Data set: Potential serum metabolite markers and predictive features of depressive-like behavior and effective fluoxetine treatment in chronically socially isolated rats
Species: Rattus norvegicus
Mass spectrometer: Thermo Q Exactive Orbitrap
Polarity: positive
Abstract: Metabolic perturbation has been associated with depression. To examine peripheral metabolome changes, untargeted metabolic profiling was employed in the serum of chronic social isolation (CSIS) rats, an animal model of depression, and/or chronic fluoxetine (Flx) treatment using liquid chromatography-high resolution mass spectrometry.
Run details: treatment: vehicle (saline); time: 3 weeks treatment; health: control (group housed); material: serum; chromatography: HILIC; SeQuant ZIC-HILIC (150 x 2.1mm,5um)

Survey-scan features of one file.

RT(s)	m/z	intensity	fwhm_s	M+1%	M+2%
654	162.0582	8.8e5	16	-	-
654	144.0649	6.4e5	19	-	-
654	84.0806	5.8e5	42	-	-
654	245.1489	4.2e5	26	-	-
654	162.0837	3.7e5	13	-	-
654	179.0618	3.0e5	29	-	-
654	154.9898	2.5e5	19	-	-
654	209.0535	2.3e5	36	-	-
654	102.1275	1.9e5	29	-	-
654	168.0383	1.9e5	29	-	-
654	139.9871	8.6e4	16	-	-
657	103.0388	1.7e6	13	-	-
657	60.0804	4.2e5	13	-	-
657	60.0808	4.0e5	16	-	-
657	134.0810	3.4e5	19	-	-
657	85.0280	3.2e5	13	-	-
657	85.0268	2.5e5	16	-	-
657	100.1114	1.4e5	13	-	-
660	64.0158	1.2e6	19	-	-
660	162.1666	9.6e5	13	-	-
660	162.0969	8.0e5	10	-	-
660	162.0930	7.1e5	13	-	-
660	182.9848	7.1e5	23	-	-
660	162.0552	6.7e5	16	-	-
660	83.0655	1.4e5	46	-	-
660	61.0285	1.3e5	26	-	-
660	153.0657	9.9e4	23	-	-
663	241.1540	1.3e6	16	-	-
663	74.0963	1.3e6	32	-	-
663	158.1001	8.9e5	16	-	-
663	123.0852	8.8e5	29	-	-
663	126.0659	8.8e4	23	-	-
666	120.0650	4.9e5	23	-	-
666	60.0558	3.7e5	16	-	-
670	132.0652	1.0e6	16	-	-
670	140.0679	5.5e5	13	-	-
670	80.9477	2.5e5	55	-	-
673	199.9902	1.6e6	45	-	-
673	784.8641	1.6e6	36	-	-
673	65.0128	1.5e6	36	-	-
673	104.9922	1.4e6	45	-	-
673	105.0384	1.3e6	13	-	-
673	70.5405	9.7e5	36	-	-
673	805.3440	9.6e5	36	-	-
673	852.8508	8.3e5	39	-	-
673	743.8624	6.5e5	10	18	-
673	406.9517	6.2e5	49	-	-
673	845.8425	5.6e5	10	-	-
673	78.0946	5.5e5	10	-	-
673	873.3309	5.1e5	36	56	-
673	542.9263	4.9e5	45	-	-
673	839.3372	4.7e5	39	-	-
673	879.8380	4.2e5	10	-	-
673	805.8444	4.2e5	32	-	-
673	226.9328	4.1e5	42	-	-
673	85.6488	3.3e5	10	-	-
673	105.0357	3.2e5	20	-	-
673	669.8698	3.0e5	16	-	-
673	812.3519	2.8e5	39	-	-
673	105.0304	2.7e5	20	-	-
673	778.3569	2.4e5	36	-	-
673	93.2030	2.4e5	23	-	-
673	352.8966	2.2e5	29	-	-
673	158.9520	2.1e5	20	-	-
673	107.7266	2.0e5	42	-	-
673	132.9869	1.9e5	29	-	-
673	710.3711	1.8e5	39	-	-
673	758.8681	1.6e5	39	-	-
673	218.9195	1.4e5	49	-	-
676	106.0391	1.8e6	39	-	-
676	64.0138	1.3e6	13	-	-
676	758.3762	1.2e6	13	-	-
676	175.0450	1.1e6	10	-	-
676	690.3887	1.0e6	10	-	-
676	82.0262	5.9e5	13	-	-
676	90.9727	4.8e5	39	-	-
676	338.9640	4.2e5	49	-	-
676	430.9434	3.8e5	39	-	-
676	146.0185	3.8e5	45	-	-
676	64.0216	3.4e5	16	-	-
676	202.9898	2.9e5	49	-	-
676	90.7300	2.2e5	42	-	-
676	162.0499	2.2e5	20	-	-
676	124.7234	1.3e5	42	-	-
676	73.7333	1.3e5	42	-	-
676	83.0214	1.2e5	45	-	-
676	90.9998	1.1e5	29	-	-
676	291.1656	9.9e4	39	-	-
679	707.9265	1.8e6	13	-	-
679	169.0395	1.8e6	13	-	-
679	775.9145	1.5e6	13	-	-
679	136.0470	1.2e6	20	-	-
679	94.0619	1.0e6	13	-	-
679	656.3952	8.8e5	13	-	-
679	74.0599	8.4e5	20	-	-
679	102.0548	8.2e5	13	-	-
679	131.0813	5.7e5	20	-	-
679	158.9720	4.4e5	20	-	-
679	314.0190	4.2e5	10	-	-
679	105.0477	4.0e5	23	-	-
679	690.8867	3.2e5	16	-	-
679	125.0758	2.8e5	26	-	-
679	226.9295	1.9e5	39	-	-
679	226.9140	1.7e5	26	-	-
679	105.0332	1.5e5	29	-	-
679	105.0710	1.3e5	36	-	-
683	90.9735	9.2e5	42	-	-
683	160.0341	2.9e5	23	-	-
683	90.9719	2.6e5	45	-	-
683	131.9978	2.1e5	26	-	-
683	203.0521	2.1e5	26	-	-
683	132.9999	1.5e5	36	-	-
683	105.0136	1.2e5	36	-	-
683	122.0573	1.1e5	42	-	-
683	594.9182	1.1e5	42	-	-
686	175.1073	1.8e6	13	-	-
686	105.0388	1.1e6	23	-	-
686	355.0456	9.5e5	19	-	-
686	704.8656	7.3e5	36	-	-
686	635.3756	4.9e5	39	-	-
686	294.9209	3.3e5	42	-	-
686	649.8932	3.1e5	36	-	-
686	814.8748	2.6e5	32	-	-
686	124.0998	1.4e5	101	-	-
686	284.9928	1.2e5	26	-	-
689	144.1017	1.2e6	13	-	-
689	64.0182	1.2e6	29	-	-
689	703.3633	7.1e5	23	-	-
689	675.8755	4.9e5	32	-	-
692	105.0461	9.4e5	42	-	-
692	532.8935	3.6e5	36	-	-
692	573.8946	2.7e5	26	-	-
692	744.3641	2.0e5	16	-	-
692	880.3382	1.7e5	39	-	-
692	853.8540	1.2e5	32	-	-
692	136.0059	1.0e5	42	-	-
696	600.8808	1.7e6	36	11	-
696	872.8296	1.6e6	36	-	-
696	62.9865	1.0e6	42	-	-
696	140.0679	9.2e5	19	-	-
696	289.9649	8.0e5	10	-	-
696	811.8504	7.6e5	23	-	-
696	771.3504	7.1e5	26	-	-
696	737.3564	6.9e5	36	55	-
696	669.3697	6.6e5	36	-	-
696	777.8564	6.1e5	23	-	-
696	709.8694	6.0e5	36	-	-
696	474.9388	5.5e5	49	-	-
696	641.8818	5.2e5	36	-	-
696	221.9778	3.8e5	10	-	-
696	678.8996	3.6e5	45	-	-
696	840.8395	3.5e5	42	-	-
696	607.8883	3.4e5	39	-	-
696	601.3822	3.4e5	39	57	-
696	610.9127	2.8e5	45	-	-
696	567.3890	2.2e5	36	-	-
696	85.6488	2.2e5	23	-	-
696	624.8456	1.9e5	45	-	-
696	107.0488	1.7e5	42	-	-
696	785.8662	1.6e5	39	-	-
696	458.9436	1.0e5	29	-	-
696	446.9328	1.0e5	20	-	-
699	153.9905	1.0e6	10	-	-
699	173.0781	3.8e5	141	-	-
699	64.0187	3.3e5	29	-	-
699	78.0947	2.8e5	29	-	-
699	160.0754	2.0e5	16	-	-
699	91.9501	1.7e5	36	-	-
699	430.8737	1.3e5	23	-	-
699	362.8952	1.2e5	20	-	-
699	226.9898	1.1e5	39	-	-
699	464.9069	8.4e4	13	-	-
699	501.9079	7.8e4	16	-	-
702	689.9161	1.6e6	10	-	-
702	757.9033	1.3e6	10	-	-
702	825.8906	1.0e6	10	-	-
702	260.0110	9.8e5	10	-	-
702	220.0195	8.0e5	10	-	-
702	61.0398	6.5e5	23	-	-
702	866.3562	4.2e5	13	-	-
702	764.3760	3.9e5	10	-	-
702	149.0635	3.8e5	10	-	-
702	798.8737	2.5e5	13	-	-
702	662.9024	1.4e5	13	-	-
702	542.3206	1.1e5	46	-	-
702	222.1135	1.0e5	220	-	-
702	304.8935	9.9e4	29	-	-
702	724.8749	9.4e4	16	-	-
705	151.0475	6.6e5	10	-	-
705	198.0377	5.9e5	10	-	-
705	219.0972	5.6e5	10	-	-
705	263.0608	5.4e5	10	-	-
705	241.0798	2.3e5	16	-	-
705	730.8893	1.5e5	16	-	-
709	231.1697	7.5e5	13	-	-
709	365.1045	5.4e5	13	-	-
709	420.8835	2.4e5	49	-	-
709	433.0915	2.1e5	19	-	-
709	746.8870	1.7e5	29	-	-
709	556.8580	1.5e5	42	-	-
